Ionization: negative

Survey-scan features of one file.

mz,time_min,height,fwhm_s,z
574.444,16.46,2.0e1,5,-
321.217,16.46,1.1e1,4,-
641.444,16.46,9.2e0,3,-
178.846,16.46,6.4e0,4,-
571.357,16.47,1.0e1,4,-
663.237,16.47,7.1e0,5,-
614.458,16.48,2.0e1,4,-
236.816,16.48,1.7e1,9,-
790.215,16.48,8.1e0,6,-
685.504,16.49,2.3e1,5,-
102.934,16.49,1.4e1,5,-
383.697,16.49,7.1e0,4,-
368.978,16.50,9.1e0,3,-
613.457,16.51,4.2e1,4,-
713.181,16.51,3.2e1,9,-
681.520,16.51,2.5e1,8,-
123.900,16.51,1.0e1,3,-
655.523,16.51,9.2e0,4,-
457.323,16.52,1.1e1,9,-
469.764,16.52,8.1e0,5,-
406.278,16.54,2.9e1,6,-
120.998,16.54,2.1e1,6,-
637.165,16.55,1.4e1,2,-
162.837,16.55,1.0e1,5,-
201.856,16.57,4.2e1,19,-
184.863,16.57,3.0e1,16,-
222.846,16.57,1.6e1,3,-
339.192,16.57,1.2e1,3,-
1002.256,16.57,1.2e1,4,-
423.333,16.57,1.0e1,4,-
513.292,16.57,5.3e0,5,-
118.926,16.57,2.0e1,4,-
684.512,16.58,3.4e1,2,-
220.823,16.58,1.0e1,4,-
901.668,16.59,3.6e1,12,1
263.171,16.59,2.1e1,4,-
202.852,16.59,1.4e1,10,-
711.463,16.60,2.6e1,4,-
553.239,16.60,1.3e1,5,-
409.280,16.60,7.1e0,3,-
